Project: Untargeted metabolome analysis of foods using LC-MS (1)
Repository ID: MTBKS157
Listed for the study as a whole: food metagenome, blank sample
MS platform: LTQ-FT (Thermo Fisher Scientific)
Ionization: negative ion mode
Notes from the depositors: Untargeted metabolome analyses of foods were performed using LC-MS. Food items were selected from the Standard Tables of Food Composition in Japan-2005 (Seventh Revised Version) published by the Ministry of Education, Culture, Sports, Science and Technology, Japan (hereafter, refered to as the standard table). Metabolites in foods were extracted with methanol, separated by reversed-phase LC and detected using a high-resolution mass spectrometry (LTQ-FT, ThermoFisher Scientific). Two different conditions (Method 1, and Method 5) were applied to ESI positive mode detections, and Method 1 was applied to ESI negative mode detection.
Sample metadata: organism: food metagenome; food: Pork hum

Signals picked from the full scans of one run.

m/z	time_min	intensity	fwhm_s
883.518	79.54	2.9e5	158
524.278	79.83	2.4e5	17
311.223	80.03	2.8e5	21
500.278	80.33	2.9e6	22
1001.560	80.33	8.6e5	18
562.315	80.51	9.8e4	59
977.562	80.55	1.6e5	15
476.278	80.78	3.0e6	25
953.561	80.78	9.1e5	18
699.380	80.96	1.4e5	18
526.294	81.36	1.2e5	22
315.254	81.45	2.5e5	20
315.254	81.95	1.5e5	23
526.293	82.62	6.8e5	22
315.254	83.28	1.3e6	19
316.257	83.28	1.7e5	21
452.278	83.58	1.3e5	24
293.212	83.66	9.5e4	19
593.273	83.91	1.3e5	40
460.283	84.35	1.3e5	26
502.294	84.52	2.7e5	26
472.364	84.87	9.2e4	26
588.330	85.04	1.0e5	38
526.294	85.08	9.6e4	23
502.294	85.17	1.9e5	25
452.278	85.67	1.0e6	26
905.562	85.67	1.3e5	22
564.330	86.23	5.7e5	49
478.294	86.31	2.0e5	26
502.294	86.87	9.3e4	25
588.330	86.91	4.6e5	37
528.310	86.99	1.8e5	25
520.268	87.03	1.4e5	46
838.559	87.17	1.3e5	29
295.228	87.24	8.9e5	25
478.293	88.32	9.9e5	31
957.595	88.32	1.3e5	23
997.627	88.46	1.5e5	27
528.309	88.58	4.6e5	24
814.560	88.58	1.4e5	22
1047.643	88.66	1.3e5	22
554.302	88.91	1.2e5	59
564.330	89.00	2.3e6	56
1083.663	89.00	2.6e5	37
504.310	89.00	2.1e5	56
436.283	90.46	3.3e6	35
873.572	90.50	1.5e6	32
1310.867	90.50	2.6e5	25
619.288	91.44	1.2e5	63
595.289	91.98	1.2e5	91
438.299	92.15	5.5e5	50
462.299	93.60	2.1e6	52
925.603	93.60	6.6e5	39
727.499	94.72	9.2e4	52
464.314	96.18	3.2e5	73
619.288	97.14	2.3e5	244
786.444	98.06	8.9e4	15
490.130	98.88	8.4e4	90
784.447	99.95	4.0e5	27
1078.769	99.99	1.1e5	17
794.477	99.99	8.1e4	17
727.500	100.16	1.8e5	28
437.268	100.34	1.5e5	16
717.471	100.38	2.3e5	28
436.284	100.38	1.4e5	47
271.228	100.42	7.8e4	14
463.283	100.91	1.7e5	17
473.312	100.95	8.5e4	15
1020.662	101.11	1.1e5	12
453.271	101.52	1.2e5	17
407.266	101.52	8.4e4	17
443.242	102.05	9.0e4	39
483.310	102.17	7.9e4	12
399.269	102.32	1.2e5	18
453.271	102.39	1.8e5	18
407.266	102.39	1.2e5	18
299.259	102.43	1.7e5	21
709.490	102.47	1.5e5	51
1034.678	102.63	1.7e5	15
699.461	102.80	2.9e5	28
701.477	102.84	8.7e4	20
443.242	103.35	1.8e5	63
697.445	103.52	1.3e5	28
691.456	104.29	9.2e4	47
465.299	104.56	1.4e5	21
701.477	104.69	2.0e5	18
499.364	104.77	2.5e5	18
711.505	104.93	5.8e5	20
525.380	104.93	2.3e5	15
693.495	104.93	1.9e5	10
336.859	105.14	3.5e5	15
482.789	105.14	1.7e5	15
628.719	105.17	1.8e5	15
